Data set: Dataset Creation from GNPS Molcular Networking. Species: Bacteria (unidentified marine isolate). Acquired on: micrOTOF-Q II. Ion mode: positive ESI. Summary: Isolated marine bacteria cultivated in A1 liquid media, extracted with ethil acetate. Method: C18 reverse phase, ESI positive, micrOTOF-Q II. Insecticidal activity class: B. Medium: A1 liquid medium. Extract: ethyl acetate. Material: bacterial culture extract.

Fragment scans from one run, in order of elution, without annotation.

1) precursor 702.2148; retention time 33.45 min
|Peak m/z|rel_int|
|-----|-----|
|285.007|24.52|
|299.060|33.54|
|355.076|32.57|
|357.331|14.18|
|359.023|24.28|
|361.030|13.82|
|371.103|100.00|
|372.105|16.35|
|373.098|25.61|
|374.107|12.02|
|429.084|35.57|
|430.095|15.38|
|431.086|16.94|
|445.123|51.81|
|446.125|22.72|
|503.301|17.91|
|683.520|27.64|
|700.561|36.06|

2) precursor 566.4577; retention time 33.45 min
|Peak m/z|rel_int|
|-----|-----|
|102.117|1.62|
|110.137|1.37|
|284.188|1.62|
|298.335|2.49|
|301.260|1.37|
|309.275|3.12|
|309.813|1.62|
|311.293|100.00|
|312.293|23.88|
|313.288|4.11|
|327.198|1.53|
|340.395|1.50|
|341.686|1.78|
|549.432|4.80|
|551.451|4.74|
|557.764|1.68|
|564.336|1.59|
|564.635|11.79|

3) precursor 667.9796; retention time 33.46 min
|Peak m/z|rel_int|
|-----|-----|
|97.058|11.61|
|117.092|16.46|
|133.097|10.71|
|262.203|10.37|
|279.182|8.12|
|291.223|8.57|
|301.272|100.00|
|302.267|28.17|
|311.303|10.03|
|313.197|9.25|
|387.239|8.57|
|389.238|12.85|
|407.325|22.44|
|447.313|27.73|
|505.331|16.80|
|523.411|10.03|
|563.370|14.99|
|621.415|16.24|

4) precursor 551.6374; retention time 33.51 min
|Peak m/z|rel_int|
|-----|-----|
|133.080|1.40|
|283.175|3.60|
|296.328|2.68|
|298.344|22.87|
|299.346|4.73|
|339.317|1.20|
|383.343|1.07|
|533.440|7.82|
|534.444|2.71|
|549.989|1.18|
|551.629|100.00|

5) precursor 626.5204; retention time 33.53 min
|Peak m/z|rel_int|
|-----|-----|
|117.086|0.61|
|131.107|1.88|
|257.243|1.67|
|283.264|0.72|
|284.257|0.54|
|301.270|10.66|
|302.270|0.71|
|345.299|4.04|
|346.305|1.59|
|363.311|3.65|
|364.313|0.99|
|403.343|5.88|
|404.340|0.54|
|461.378|1.79|
|609.499|0.60|
|623.403|0.55|
|626.516|100.00|

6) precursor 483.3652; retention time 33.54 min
|Peak m/z|rel_int|
|-----|-----|
|101.059|1.62|
|111.118|2.15|
|117.110|1.16|
|148.108|1.07|
|259.326|1.18|
|283.181|3.91|
|285.270|1.76|
|285.343|1.43|
|286.296|1.65|
|302.274|0.99|
|313.317|0.96|
|315.291|2.67|
|315.387|1.40|
|316.302|0.96|
|317.293|1.16|
|466.388|1.13|
|481.347|9.22|
|483.361|100.00|

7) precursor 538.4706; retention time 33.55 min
|Peak m/z|rel_int|
|-----|-----|
|91.053|12.82|
|97.091|12.54|
|117.094|21.66|
|135.105|13.11|
|144.092|16.24|
|177.047|16.53|
|270.319|16.24|
|283.196|28.20|
|285.283|18.52|
|314.313|20.23|
|327.204|17.38|
|329.303|100.00|
|330.304|22.51|
|347.320|12.82|
|387.340|39.60|
|487.275|15.38|
|521.441|23.93|
|536.591|61.23|

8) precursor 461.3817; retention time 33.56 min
|Peak m/z|rel_int|
|-----|-----|
|99.097|24.43|
|195.123|34.35|
|274.204|28.25|
|291.183|25.95|
|311.222|22.13|
|312.297|29.00|
|332.216|19.85|
|343.203|27.49|
|373.250|48.85|
|417.249|51.90|
|427.361|35.11|
|444.376|21.37|
|445.392|100.00|
|446.414|31.30|
|447.372|34.35|
|458.502|25.20|
|459.262|45.80|
|459.464|80.91|

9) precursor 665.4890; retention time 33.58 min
|Peak m/z|rel_int|
|-----|-----|
|117.086|79.54|
|262.192|41.55|
|264.187|28.78|
|283.264|42.72|
|291.212|100.00|
|308.246|26.71|
|311.293|64.40|
|349.268|32.06|
|367.273|41.24|
|371.221|42.14|
|389.255|56.40|
|447.299|70.61|
|465.344|38.57|
|487.323|47.49|
|505.322|68.85|
|563.380|55.18|
|621.410|76.56|
|663.459|46.29|

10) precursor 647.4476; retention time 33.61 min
|Peak m/z|rel_int|
|-----|-----|
|108.059|3.15|
|109.090|6.14|
|279.734|3.07|
|281.241|3.07|
|303.169|3.74|
|305.250|4.72|
|309.282|6.29|
|319.260|3.22|
|327.323|3.22|
|385.359|3.22|
|389.258|3.22|
|427.492|2.92|
|585.441|3.30|
|602.152|4.64|
|640.703|3.15|
|644.488|6.52|
|645.468|13.93|
|647.454|100.00|

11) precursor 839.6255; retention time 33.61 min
|Peak m/z|rel_int|
|-----|-----|
|117.088|27.25|
|133.089|22.18|
|273.177|22.57|
|309.215|49.02|
|320.726|22.96|
|331.263|24.12|
|360.332|22.57|
|389.245|100.00|
|390.257|35.40|
|407.284|25.68|
|447.284|69.24|
|563.363|35.79|
|564.396|23.73|
|621.417|24.12|
|679.492|28.78|
|737.496|42.80|
|739.510|24.51|
|795.511|33.86|

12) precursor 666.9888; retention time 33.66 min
|Peak m/z|rel_int|
|-----|-----|
|117.088|100.00|
|270.700|27.77|
|272.192|46.60|
|291.212|30.24|
|302.194|28.09|
|312.297|33.62|
|313.195|47.52|
|331.218|47.23|
|349.263|32.40|
|371.230|31.77|
|389.242|56.77|
|429.291|27.77|
|445.280|40.42|
|447.289|88.84|
|505.324|80.25|
|559.438|35.47|
|563.374|55.22|
|621.426|38.28|

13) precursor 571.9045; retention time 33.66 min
|Peak m/z|rel_int|
|-----|-----|
|99.078|29.48|
|103.127|21.39|
|283.160|23.12|
|316.225|21.39|
|322.235|24.28|
|339.037|21.39|
|371.234|100.00|
|405.263|21.97|
|411.270|22.55|
|421.222|34.12|
|447.290|26.02|
|448.284|25.44|
|477.336|26.60|
|489.491|24.86|
|505.317|27.74|
|507.352|22.55|
|553.421|46.25|
|569.384|46.83|

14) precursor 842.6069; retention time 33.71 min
|Peak m/z|rel_int|
|-----|-----|
|117.092|31.08|
|271.251|31.08|
|273.695|37.16|
|293.196|32.42|
|303.171|50.68|
|331.223|39.18|
|331.736|28.37|
|344.264|26.34|
|351.747|29.05|
|360.738|53.37|
|371.242|29.74|
|403.224|27.71|
|419.811|34.45|
|489.297|32.42|
|681.483|31.08|
|682.629|100.00|
|683.662|27.03|
|781.500|30.40|

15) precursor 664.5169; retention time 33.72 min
|Peak m/z|rel_int|
|-----|-----|
|283.264|100.00|
|289.227|34.20|
|292.216|39.18|
|298.736|24.56|
|307.263|28.96|
|311.293|35.96|
|347.281|30.42|
|349.258|35.96|
|367.267|35.08|
|407.300|29.83|
|425.305|46.48|
|447.305|55.86|
|463.351|29.54|
|523.396|25.15|
|558.430|51.17|
|621.429|35.96|
|661.494|34.79|
|662.486|25.15|

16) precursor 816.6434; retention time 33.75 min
|Peak m/z|rel_int|
|-----|-----|
|101.060|15.28|
|118.086|15.70|
|123.145|16.94|
|130.174|19.01|
|282.081|16.53|
|292.711|21.07|
|306.738|15.28|
|307.161|16.53|
|311.303|19.01|
|353.200|15.28|
|415.807|21.90|
|427.253|14.88|
|466.302|16.11|
|719.035|21.48|
|735.451|15.70|
|764.539|18.18|
|799.602|28.52|
|816.640|100.00|

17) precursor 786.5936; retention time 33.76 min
|Peak m/z|rel_int|
|-----|-----|
|275.209|6.15|
|314.311|6.63|
|323.160|5.83|
|328.722|8.42|
|349.266|7.77|
|376.345|6.63|
|397.240|5.83|
|457.279|7.12|
|464.189|5.99|
|495.426|5.99|
|523.420|7.28|
|625.952|9.22|
|647.631|6.63|
|702.257|6.31|
|769.616|8.58|
|771.555|11.33|
|780.762|10.36|
|786.592|100.00|

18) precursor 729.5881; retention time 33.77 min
|Peak m/z|rel_int|
|-----|-----|
|105.076|18.50|
|115.073|25.39|
|265.199|17.88|
|292.236|17.25|
|316.205|17.25|
|331.225|31.05|
|338.734|18.81|
|375.232|17.56|
|377.796|17.56|
|419.305|19.13|
|545.977|21.33|
|709.558|21.64|
|711.554|100.00|
|712.562|24.77|
|713.595|28.54|
|723.678|18.81|
|726.584|25.09|
|727.595|57.37|

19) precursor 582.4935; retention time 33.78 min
|Peak m/z|rel_int|
|-----|-----|
|97.095|1.50|
|117.107|1.02|
|283.269|1.57|
|301.273|49.02|
|302.278|9.75|
|303.300|1.36|
|319.297|4.07|
|320.292|1.73|
|359.317|10.57|
|360.307|1.67|
|371.235|1.16|
|377.317|1.59|
|378.336|1.67|
|417.348|1.08|
|565.454|2.87|
|566.473|1.26|
|580.483|1.06|
|582.491|100.00|

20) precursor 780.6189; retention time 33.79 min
|Peak m/z|rel_int|
|-----|-----|
|115.063|3.36|
|255.233|42.04|
|256.228|2.90|
|293.205|2.64|
|299.250|4.02|
|305.237|2.70|
|312.758|2.96|
|331.714|2.57|
|358.267|3.62|
|366.774|3.49|
|387.264|2.96|
|403.231|2.83|
|447.261|2.77|
|518.300|3.23|
|610.041|2.70|
|749.546|2.70|
|764.615|3.16|
|780.618|100.00|

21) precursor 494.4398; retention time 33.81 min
|Peak m/z|rel_int|
|-----|-----|
|110.056|18.43|
|129.059|14.51|
|130.043|21.18|
|141.048|18.04|
|283.161|19.21|
|285.281|34.91|
|286.283|14.51|
|343.317|100.00|
|344.150|18.82|
|366.337|15.30|
|396.323|13.72|
|411.461|14.90|
|430.309|15.69|
|441.259|15.69|
|461.146|18.04|
|474.417|15.69|
|475.350|14.12|
|477.448|21.18|

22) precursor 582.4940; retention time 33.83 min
|Peak m/z|rel_int|
|-----|-----|
|111.114|1.81|
|117.087|1.87|
|257.257|0.79|
|299.294|1.47|
|301.272|49.93|
|302.275|11.20|
|303.275|0.99|
|319.281|3.67|
|320.291|0.95|
|359.315|11.23|
|360.323|3.77|
|375.321|0.63|
|377.322|1.13|
|378.328|1.30|
|417.354|2.94|
|418.362|1.32|
|565.457|1.84|
|582.491|100.00|

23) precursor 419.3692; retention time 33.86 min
|Peak m/z|rel_int|
|-----|-----|
|93.063|46.46|
|98.975|48.49|
|127.143|20.20|
|271.260|29.30|
|277.199|43.43|
|278.232|41.41|
|285.231|20.20|
|295.224|82.81|
|297.257|42.43|
|315.128|37.38|
|331.197|27.27|
|334.131|33.33|
|365.290|100.00|
|366.307|37.38|
|369.286|44.43|
|384.321|36.35|
|404.990|17.18|
|417.232|25.24|

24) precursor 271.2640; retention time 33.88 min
|Peak m/z|rel_int|
|-----|-----|
|86.093|71.45|
|176.698|31.44|
|190.381|100.00|

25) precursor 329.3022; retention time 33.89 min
|Peak m/z|rel_int|
|-----|-----|
|113.892|19.56|
|144.009|82.58|
|313.230|100.00|
|327.285|71.73|

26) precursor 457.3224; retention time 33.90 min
|Peak m/z|rel_int|
|-----|-----|
|102.130|3.49|
|260.220|5.68|
|274.134|2.29|
|284.286|2.84|
|315.178|4.48|
|317.178|3.82|
|355.892|5.35|
|361.373|2.51|
|372.359|2.18|
|403.237|5.68|
|410.362|3.27|
|424.347|5.24|
|442.358|2.95|
|443.438|2.73|
|452.409|3.27|
|455.043|3.60|
|455.365|100.00|
|455.688|2.62|

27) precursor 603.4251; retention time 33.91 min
|Peak m/z|rel_int|
|-----|-----|
|249.759|2.95|
|266.173|3.63|
|297.267|3.86|
|306.245|3.33|
|309.186|3.48|
|350.167|3.63|
|411.317|4.46|
|454.346|3.10|
|505.321|3.25|
|507.833|3.63|
|512.564|3.40|
|514.372|5.14|
|520.175|4.16|
|586.532|3.10|
|600.487|8.40|
|600.664|3.18|
|601.472|14.75|
|603.425|100.00|

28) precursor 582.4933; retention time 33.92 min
|Peak m/z|rel_int|
|-----|-----|
|97.097|2.19|
|111.122|1.33|
|117.089|1.91|
|300.288|0.85|
|301.271|64.89|
|302.277|14.53|
|303.275|1.33|
|315.286|0.85|
|319.283|3.16|
|320.288|0.93|
|359.313|15.98|
|360.326|2.85|
|361.315|0.84|
|377.318|1.00|
|417.356|2.33|
|435.356|0.90|
|475.395|0.87|
|582.490|100.00|

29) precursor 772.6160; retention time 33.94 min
|Peak m/z|rel_int|
|-----|-----|
|95.081|3.79|
|106.066|3.11|
|133.079|3.11|
|285.264|3.64|
|291.220|4.70|
|292.719|3.41|
|298.179|3.41|
|314.730|5.31|
|365.779|3.56|
|409.806|3.26|
|441.296|4.10|
|451.373|4.62|
|455.393|3.34|
|502.312|3.41|
|573.329|3.41|
|635.380|3.34|
|765.771|7.96|
|772.609|100.00|

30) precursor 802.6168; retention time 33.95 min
|Peak m/z|rel_int|
|-----|-----|
|285.277|20.84|
|291.204|45.00|
|305.255|14.59|
|309.220|18.75|
|327.304|20.84|
|351.681|21.67|
|357.320|15.42|
|376.057|15.42|
|384.281|17.92|
|389.264|15.42|
|410.330|14.59|
|446.289|15.00|
|577.500|17.08|
|608.394|18.75|
|626.340|16.25|
|636.546|17.50|
|732.521|15.00|
|802.615|100.00|
